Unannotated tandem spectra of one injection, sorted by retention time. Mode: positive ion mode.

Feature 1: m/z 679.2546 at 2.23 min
306.0171   8 / 327.9135   7 / 337.1043   37 / 338.1057   8 / 346.0732   6 / 365.1361   100 / 366.1393   34 / 367.1394   5 / 443.3182   7 / 562.5334   6

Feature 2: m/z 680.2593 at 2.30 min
285.1440   6 / 333.0165   8 / 337.1030   45 / 338.1112   14 / 339.1119   6 / 365.0922   4 / 365.1354   100 / 365.7519   4 / 366.1402   34 / 541.9335   4

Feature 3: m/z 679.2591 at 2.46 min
337.1054   55 / 338.1095   14 / 365.1002   6 / 365.1381   100 / 366.1104   4 / 366.1442   25 / 367.1359   4 / 502.4539   3 / 622.0166   5 / 624.3000   4

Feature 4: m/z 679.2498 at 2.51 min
337.1069   80 / 338.1168   9 / 365.1365   100 / 366.1409   42 / 449.4973   6 / 478.1376   6 / 490.8770   6 / 522.5382   5 / 622.0468   7 / 632.0012   5

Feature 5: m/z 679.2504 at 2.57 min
149.0608   4 / 337.1066   62 / 338.1102   13 / 365.1340   100 / 366.1400   36 / 367.1329   6 / 413.8587   4 / 467.0719   4 / 544.3655   4 / 601.0812   3

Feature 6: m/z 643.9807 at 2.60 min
245.9585   73 / 338.8843   82 / 365.1782   85 / 392.0610   100 / 405.0167   70 / 491.9271   88 / 508.3574   73 / 514.3965   94 / 565.0386   79 / 579.8790   82

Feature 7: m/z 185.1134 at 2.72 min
115.9600   5 / 125.9612   8 / 141.9657   7 / 160.9666   7 / 160.9938   5 / 163.1126   13 / 181.0507   7 / 181.9478   8 / 181.9740   8 / 185.1141   100

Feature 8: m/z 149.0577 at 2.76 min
105.0297   24 / 130.0166   3 / 149.0569   100

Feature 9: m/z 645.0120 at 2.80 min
312.0464   53 / 334.0985   88 / 337.1035   100 / 422.0442   58 / 509.8338   57 / 563.9587   50 / 575.0630   52 / 590.0448   58 / 622.0336   45 / 642.0200   55

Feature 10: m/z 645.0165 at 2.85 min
246.0233   58 / 251.9855   56 / 253.1603   51 / 270.1645   51 / 275.1159   53 / 283.0341   64 / 337.1040   100 / 407.0513   58 / 491.0093   49 / 532.9674   62

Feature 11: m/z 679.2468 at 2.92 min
337.1063   70 / 338.1133   8 / 365.1364   100 / 366.1413   18 / 367.1455   5 / 387.9125   5 / 406.8374   5 / 510.0338   5 / 516.7852   4 / 553.9733   7

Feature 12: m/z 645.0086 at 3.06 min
83.0469   31 / 216.1317   32 / 263.1186   33 / 274.9707   30 / 282.0168   37 / 337.1011   100 / 374.0170   30 / 432.4740   33 / 441.0700   31 / 645.0091   39

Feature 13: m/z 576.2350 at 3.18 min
216.1214   7 / 233.0780   8 / 261.1089   44 / 337.1065   100 / 338.1041   13 / 365.1378   66 / 366.1371   11 / 430.0866   6 / 457.9374   8 / 463.0663   8

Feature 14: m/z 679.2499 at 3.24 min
95.0829   3 / 259.9794   3 / 337.1071   48 / 338.1021   6 / 365.1387   100 / 366.1385   21 / 366.1738   3 / 619.9991   3 / 621.8942   4

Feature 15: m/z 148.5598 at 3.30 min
105.0300   100 / 106.0248   63

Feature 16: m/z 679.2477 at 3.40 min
199.1249   5 / 337.1044   67 / 337.1825   5 / 338.1093   18 / 339.1111   7 / 349.9879   5 / 365.1371   100 / 366.1356   21 / 376.0174   5 / 562.4485   5

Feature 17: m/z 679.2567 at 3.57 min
120.0026   5 / 156.1035   5 / 337.1054   70 / 338.1124   15 / 365.1369   100 / 365.2062   6 / 366.1413   34 / 367.1388   6 / 532.9185   6 / 542.0414   6

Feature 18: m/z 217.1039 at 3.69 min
105.0254   10 / 130.9990   10 / 136.9274   7 / 162.1251   7 / 167.0219   8 / 195.0485   31 / 204.0544   8 / 207.0596   13 / 215.0213   9 / 217.1036   100

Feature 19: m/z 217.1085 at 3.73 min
105.0292   13 / 160.9877   8 / 161.9867   7 / 167.0020   9 / 167.0180   10 / 167.1037   9 / 195.0515   33 / 204.0552   7 / 205.0419   12 / 217.1051   100

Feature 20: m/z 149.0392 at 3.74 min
105.0064   17 / 105.0294   100 / 105.0704   13 / 106.0321   46 / 125.0336   19 / 130.9931   28

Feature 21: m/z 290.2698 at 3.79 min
123.0800   6 / 157.1318   7 / 179.1033   5 / 193.0763   6 / 219.0472   5 / 227.1317   5 / 242.2520   23 / 248.0951   5 / 283.0232   5 / 290.2717   100

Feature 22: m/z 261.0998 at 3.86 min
130.9848   43 / 213.9661   59 / 219.9444   57 / 221.1101   100

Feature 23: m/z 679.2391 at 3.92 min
195.0368   5 / 337.1061   66 / 338.1041   12 / 365.1368   100 / 366.1397   49 / 367.1429   7 / 417.9554   5 / 621.5543   5 / 622.0168   4 / 630.7246   5

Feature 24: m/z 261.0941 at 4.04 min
89.0350   64 / 124.0225   82 / 149.0073   76 / 169.0100   76 / 187.0415   100 / 207.0474   73 / 213.9585   55 / 219.9317   76 / 233.0741   55 / 243.1021   79

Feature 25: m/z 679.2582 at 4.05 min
212.1624   4 / 315.0011   4 / 337.1034   66 / 338.1164   8 / 365.1379   100 / 366.1370   45 / 367.1419   5 / 618.0512   4 / 633.7165   5 / 677.3329   5

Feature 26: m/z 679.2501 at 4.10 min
273.0661   4 / 337.1053   55 / 338.1087   20 / 339.1100   7 / 365.1355   100 / 366.1354   35 / 368.1494   5 / 449.4795   4 / 578.0128   4 / 589.0924   5

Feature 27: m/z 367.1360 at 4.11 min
287.9611   3 / 335.9345   3 / 339.8722   3 / 365.1009   13 / 365.1368   100

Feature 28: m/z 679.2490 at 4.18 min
217.1053   6 / 337.0563   9 / 337.1049   52 / 338.1035   6 / 338.9904   5 / 365.1366   100 / 366.0759   5 / 366.1419   33 / 367.1401   10 / 498.7517   6

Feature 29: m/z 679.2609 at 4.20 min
148.0549   5 / 164.9815   4 / 171.1033   4 / 337.1021   34 / 338.1065   6 / 360.7673   4 / 365.1367   100 / 366.1373   50 / 384.9785   4 / 583.1503   4

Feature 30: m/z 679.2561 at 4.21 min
335.2141   5 / 337.1039   64 / 338.1057   14 / 365.1347   100 / 366.1435   23 / 367.1478   9 / 437.8876   5 / 525.1324   4 / 572.0613   5 / 580.9496   5

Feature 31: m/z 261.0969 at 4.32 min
221.9835   73 / 238.9664   100

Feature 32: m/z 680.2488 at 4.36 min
228.0387   3 / 337.1042   48 / 338.1070   13 / 365.1354   100 / 366.1354   20 / 367.1668   5 / 520.0566   4 / 616.0225   4

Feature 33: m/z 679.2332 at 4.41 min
337.1046   24 / 338.1116   17 / 339.1158   8 / 350.0269   5 / 364.8636   4 / 365.1376   100 / 366.1440   18 / 367.1512   7 / 581.3625   4 / 669.7370   3

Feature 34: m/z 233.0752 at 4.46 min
94.9799   5 / 105.0293   4 / 106.0341   4 / 145.0044   6 / 170.1152   5 / 196.9141   4 / 209.0595   12 / 215.1318   8 / 218.0699   6 / 233.0789   100

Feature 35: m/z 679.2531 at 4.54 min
243.0969   4 / 309.0338   5 / 337.1024   62 / 338.1103   6 / 339.1135   5 / 365.1352   100 / 366.1441   22 / 422.8803   4 / 586.1961   4 / 615.1415   4

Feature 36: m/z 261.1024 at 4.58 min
82.0223   41 / 105.0327   100 / 236.9559   29

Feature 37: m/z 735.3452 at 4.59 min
269.0513   8 / 280.2348   11 / 421.1932   9 / 421.2359   100 / 422.1930   7 / 422.2389   15 / 438.0774   8 / 504.1548   7 / 638.0718   8 / 675.9361   8

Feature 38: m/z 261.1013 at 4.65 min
237.9848   100 / 259.1723   59

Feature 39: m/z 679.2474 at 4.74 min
337.1094   37 / 338.1088   4 / 365.1364   100 / 366.1386   23 / 449.4984   4 / 512.9919   4 / 530.9675   4 / 600.5881   4 / 640.3425   4 / 659.9612   3

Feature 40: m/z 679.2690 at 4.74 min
337.1020   47 / 338.1057   18 / 365.0485   4 / 365.1369   100 / 366.1388   30 / 586.0962   4

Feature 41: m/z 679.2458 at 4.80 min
152.9806   4 / 268.1245   4 / 337.1044   70 / 338.1122   13 / 365.1371   100 / 366.1401   26 / 367.1425   7 / 544.5990   4 / 557.9567   4 / 559.2275   4

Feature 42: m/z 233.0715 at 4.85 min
105.0271   88 / 149.1077   100 / 156.9916   100 / 209.0638   96

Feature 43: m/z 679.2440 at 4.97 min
337.1053   52 / 338.1077   12 / 365.1364   100 / 366.1395   25 / 367.1499   4

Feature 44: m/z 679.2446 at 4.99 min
337.1053   71 / 338.1088   15 / 343.7244   3 / 365.1340   100 / 366.1429   24 / 367.1378   4 / 369.3798   4 / 512.5054   4

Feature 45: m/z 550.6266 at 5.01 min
299.0642   6 / 313.0865   6 / 337.1067   19 / 359.0728   5 / 363.1884   7 / 454.7129   5 / 475.2823   5 / 546.5757   5 / 547.3400   7 / 550.6313   100

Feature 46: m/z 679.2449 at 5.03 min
337.1038   39 / 338.1107   18 / 365.1359   100 / 366.1389   17 / 367.1407   7 / 677.4849   5

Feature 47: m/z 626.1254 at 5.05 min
413.9762   3 / 541.0137   4 / 622.0277   13 / 623.0303   100 / 624.0345   19

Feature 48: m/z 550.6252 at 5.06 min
177.1094   8 / 199.8708   8 / 224.0234   8 / 306.1148   7 / 337.1027   37 / 338.1112   14 / 468.8209   8 / 495.0034   8 / 509.0777   8 / 550.6271   100

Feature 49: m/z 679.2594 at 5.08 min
195.1483   4 / 337.1071   54 / 338.1082   7 / 365.1358   100 / 366.1378   21 / 367.1383   4 / 677.4897   4

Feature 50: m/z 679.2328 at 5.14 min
337.1049   32 / 338.1097   15 / 365.1387   100 / 366.1414   28 / 367.1614   4

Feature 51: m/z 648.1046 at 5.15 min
337.1053   100 / 338.1096   11 / 648.1084   6

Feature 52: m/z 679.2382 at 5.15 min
143.0948   3 / 188.0983   3 / 337.1059   45 / 338.1140   21 / 365.1375   100 / 366.1393   31 / 656.4924   3

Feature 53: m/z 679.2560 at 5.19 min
337.1040   54 / 338.1089   6 / 365.1355   100 / 366.1414   15 / 367.1374   3

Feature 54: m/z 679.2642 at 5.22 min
243.0951   4 / 337.1050   60 / 338.1068   11 / 365.1368   100 / 366.1408   35 / 676.6563   3

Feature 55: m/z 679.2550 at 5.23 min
235.1961   3 / 236.1669   3 / 337.1037   79 / 338.1107   11 / 353.3004   4 / 365.1380   100 / 366.1391   30 / 367.1427   4 / 382.3813   3 / 482.4230   3

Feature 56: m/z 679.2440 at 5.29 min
337.1041   46 / 339.1100   4 / 365.1365   100 / 366.1401   27 / 676.6416   4

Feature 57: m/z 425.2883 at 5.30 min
117.0921   6 / 199.0011   6 / 219.0149   5 / 265.2420   6 / 363.1230   7 / 365.1347   13 / 393.7473   6 / 417.4308   5 / 423.2220   6 / 425.2853   100

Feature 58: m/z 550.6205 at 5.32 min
266.2378   3 / 268.8670   3 / 337.1064   15 / 338.1090   5 / 359.1820   2 / 382.0795   3 / 402.9767   3 / 429.3517   3 / 548.6183   2 / 550.6275   100

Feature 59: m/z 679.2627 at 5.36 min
337.1054   42 / 338.1049   11 / 339.1093   4 / 365.1371   100 / 366.1418   21 / 367.1393   3 / 675.1869   3

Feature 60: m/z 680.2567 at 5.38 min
101.0918   5 / 337.1063   57 / 338.1055   8 / 365.1385   100 / 366.1416   30 / 367.1362   5

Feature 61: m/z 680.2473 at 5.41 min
337.1038   46 / 338.1083   7 / 365.1375   100 / 366.1426   18

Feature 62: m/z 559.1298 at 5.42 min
225.0440   3 / 225.0714   2 / 355.0826   5 / 358.0813   2 / 371.0966   4 / 373.1051   3 / 401.9604   3 / 511.8774   2 / 557.4391   3 / 559.1299   100

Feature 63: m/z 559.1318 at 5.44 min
139.0795   2 / 200.1187   2 / 209.1162   2 / 300.0630   5 / 337.1082   2 / 357.0679   4 / 371.0936   3 / 372.1130   3 / 373.1008   7 / 559.1323   100

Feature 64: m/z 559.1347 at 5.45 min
246.0220   5 / 309.1048   5 / 373.1083   10 / 373.2383   6 / 377.2067   6 / 398.2794   6 / 417.2147   6 / 424.3244   6 / 516.1854   6 / 559.1301   100

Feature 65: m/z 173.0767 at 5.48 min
112.0828   5 / 116.9822   4 / 130.0514   13 / 133.9298   9 / 147.0410   6 / 150.9545   7 / 173.0778   100

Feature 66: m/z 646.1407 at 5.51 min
89.0542   9 / 108.0827   10 / 117.0875   15 / 137.1000   6 / 166.1319   5 / 176.1411   4 / 215.1452   5 / 337.1048   100 / 642.7667   9 / 644.1093   5

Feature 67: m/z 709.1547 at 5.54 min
101.0902   8 / 125.0652   6 / 186.1278   8 / 273.1873   7 / 337.1032   8 / 365.1363   100 / 366.1406   22 / 524.8992   6 / 707.1691   18 / 709.1541   22

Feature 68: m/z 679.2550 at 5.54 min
159.1366   3 / 337.1033   73 / 338.1111   6 / 365.1381   100 / 366.1374   33 / 367.1382   6

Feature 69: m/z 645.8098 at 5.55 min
87.0370   10 / 108.0817   22 / 117.0890   15 / 157.1196   12 / 175.1312   23 / 233.1757   10 / 337.1047   100 / 642.7805   16 / 643.1121   14 / 643.7906   11

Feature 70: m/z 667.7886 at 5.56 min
117.0883   10 / 137.1048   10 / 269.1393   12 / 337.1070   26 / 351.1156   11 / 365.1294   16 / 411.9206   11 / 475.2859   10 / 665.8078   11 / 667.7876   100

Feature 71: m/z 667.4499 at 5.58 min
117.0856   31 / 159.1307   9 / 175.1335   16 / 186.1232   12 / 219.1271   10 / 233.1751   12 / 247.8303   13 / 337.1079   20 / 665.5365   10 / 667.4505   100

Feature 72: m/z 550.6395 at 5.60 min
103.0706   30 / 135.0033   21 / 298.3454   100 / 337.0794   30 / 337.1086   54 / 338.1127   28 / 409.1426   25 / 443.8446   26 / 548.0661   46 / 548.4187   26

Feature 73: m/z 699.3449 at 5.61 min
117.0891   11 / 159.1361   9 / 204.1464   8 / 207.1542   8 / 293.7129   7 / 294.2165   8 / 337.1040   100 / 338.1044   25 / 339.1088   7 / 697.1513   8

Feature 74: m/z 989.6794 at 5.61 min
186.1542   9 / 355.1688   7 / 360.2423   8 / 419.0105   7 / 526.2444   7 / 676.8267   8 / 911.6215   8 / 953.2214   8 / 983.5443   8 / 989.6854   100

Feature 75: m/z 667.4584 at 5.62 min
175.1359   21 / 221.1413   7 / 232.1163   14 / 267.1762   7 / 309.0278   7 / 337.1082   10 / 353.1498   10 / 549.0320   7 / 643.6085   13 / 667.4591   100

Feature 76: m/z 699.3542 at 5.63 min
87.0403   7 / 337.1043   100 / 338.1075   12 / 355.1804   8 / 429.0743   6 / 696.2581   7 / 696.4662   11 / 696.9660   7 / 697.2394   6 / 697.6030   6

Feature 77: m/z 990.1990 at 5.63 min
173.1126   5 / 204.1606   4 / 215.1435   7 / 621.4258   7 / 932.4078   6 / 971.2313   4 / 985.7449   4 / 987.2364   7 / 988.6876   15 / 990.1932   100

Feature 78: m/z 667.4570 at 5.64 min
101.0919   7 / 115.0708   13 / 117.0878   8 / 234.1736   7 / 337.1022   9 / 389.2482   7 / 495.8210   8 / 496.3273   7 / 664.4399   10 / 667.4554   100

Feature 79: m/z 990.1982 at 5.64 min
81.0228   6 / 112.0136   7 / 149.0600   6 / 385.2379   11 / 447.2907   6 / 585.6759   6 / 683.0202   6 / 987.2180   9 / 987.7180   6 / 990.1870   100

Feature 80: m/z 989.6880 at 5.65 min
115.0758   4 / 337.1027   12 / 457.3248   4 / 621.4453   5 / 737.5027   4 / 851.0571   4 / 967.8642   4 / 987.2122   6 / 987.7129   8 / 989.6870   100

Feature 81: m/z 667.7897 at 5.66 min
108.0856   12 / 117.0887   19 / 175.1306   14 / 247.8283   12 / 337.0991   9 / 643.5790   12 / 659.9056   10 / 665.5386   18 / 666.2693   10 / 667.7897   100

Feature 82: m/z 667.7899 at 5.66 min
101.0938   6 / 117.0905   6 / 159.1373   7 / 289.2090   5 / 337.1097   5 / 409.2681   5 / 621.4028   6 / 643.5823   5 / 665.5228   6 / 667.7864   100

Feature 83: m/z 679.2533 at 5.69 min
337.1035   44 / 338.1043   8 / 365.1363   100 / 366.1396   30 / 367.1448   4

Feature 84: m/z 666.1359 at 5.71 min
115.0718   43 / 117.0879   60 / 175.1281   41 / 233.1702   43 / 337.1071   100 / 389.2439   53 / 472.7879   55 / 488.3374   41 / 663.4510   68 / 663.4957   52

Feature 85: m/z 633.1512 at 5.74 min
175.1268   4 / 223.0653   5 / 337.1009   9 / 355.0687   4 / 357.0651   4 / 371.1002   5 / 372.1026   6 / 373.1016   5 / 525.3400   4 / 633.1515   100

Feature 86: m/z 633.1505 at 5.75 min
223.0660   4 / 265.1901   3 / 299.0770   3 / 337.1049   2 / 355.0685   3 / 371.1001   5 / 373.0931   5 / 374.1016   3 / 446.1068   2 / 633.1516   100

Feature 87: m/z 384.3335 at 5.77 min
114.9423   4 / 123.0725   4 / 161.0909   4 / 328.8313   5 / 337.0334   5 / 338.3436   9 / 339.3618   4 / 360.3414   5 / 382.4235   4 / 384.3291   100

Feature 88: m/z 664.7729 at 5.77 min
89.0558   68 / 117.0846   42 / 157.1020   40 / 186.1235   56 / 337.1081   100 / 409.2627   33 / 495.3202   33 / 607.4034   41 / 622.4211   51 / 643.5886   59

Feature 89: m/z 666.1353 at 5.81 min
117.0877   100 / 233.1765   56 / 244.1678   49 / 305.8777   71 / 337.1082   79 / 429.0854   44 / 643.5942   55 / 663.4494   80 / 663.9388   46 / 664.4567   48

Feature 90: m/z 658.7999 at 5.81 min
99.0774   43 / 117.0875   40 / 186.1228   37 / 380.2471   63 / 409.2628   38 / 409.7771   37 / 438.2885   67 / 438.7931   42 / 467.3078   100 / 554.3719   34

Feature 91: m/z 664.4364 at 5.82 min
81.0261   68 / 175.1287   88 / 267.1799   80 / 305.8719   80 / 331.2055   74 / 371.2364   69 / 380.2492   88 / 381.2505   84 / 467.3085   100 / 467.8061   90

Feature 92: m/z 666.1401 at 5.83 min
99.0750   55 / 108.0827   60 / 159.1355   64 / 175.1335   100 / 233.1680   65 / 337.1023   55 / 386.7198   54 / 644.5909   53 / 663.4478   52 / 664.4580   54

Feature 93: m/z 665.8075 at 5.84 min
117.0877   63 / 137.1022   67 / 174.0698   57 / 175.1266   78 / 228.8161   53 / 244.1602   78 / 247.8317   65 / 337.1113   84 / 643.5789   84 / 663.4389   100

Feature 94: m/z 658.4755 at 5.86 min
117.0884   100 / 157.1201   44 / 186.1231   73 / 228.8187   57 / 351.2262   50 / 409.2704   76 / 438.2905   59 / 438.7869   41 / 447.2919   59 / 467.3117   54

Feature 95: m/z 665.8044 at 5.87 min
99.0758   69 / 108.0810   44 / 115.0712   54 / 117.0859   94 / 175.1297   72 / 178.1227   49 / 233.1730   49 / 438.2915   42 / 644.5751   42 / 663.4416   100

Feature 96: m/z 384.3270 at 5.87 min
83.0773   4 / 143.9589   4 / 152.0843   4 / 276.8770   3 / 297.2787   3 / 338.3389   15 / 350.0695   4 / 362.0148   3 / 372.8520   4 / 384.3285   100

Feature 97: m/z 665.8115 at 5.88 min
101.0889   28 / 108.0811   53 / 117.0851   100 / 175.1286   46 / 194.1096   29 / 233.1767   36 / 267.1767   33 / 305.8676   41 / 663.4465   31 / 664.1985   30

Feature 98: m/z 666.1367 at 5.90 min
175.1305   76 / 233.1788   100 / 247.8312   59 / 337.0984   77 / 389.2574   37 / 495.2721   41 / 526.4740   39 / 663.4290   61 / 664.1915   61 / 666.1337   49

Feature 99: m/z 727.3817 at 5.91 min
87.0389   11 / 117.0855   13 / 159.1379   14 / 215.1454   8 / 233.1740   16 / 337.1060   100 / 338.1048   13 / 413.2783   13 / 447.2971   9 / 724.0573   9

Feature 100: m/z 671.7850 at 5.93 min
103.0707   5 / 117.0872   7 / 175.1310   6 / 217.1792   5 / 621.4232   6 / 667.7892   30 / 668.1232   100 / 668.4574   59 / 668.7855   17 / 671.7845   5

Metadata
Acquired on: maXis
Study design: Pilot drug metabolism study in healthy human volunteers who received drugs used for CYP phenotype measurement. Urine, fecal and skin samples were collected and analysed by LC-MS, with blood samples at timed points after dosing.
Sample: run type: blank
Data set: DrugMetabolism
Keywords: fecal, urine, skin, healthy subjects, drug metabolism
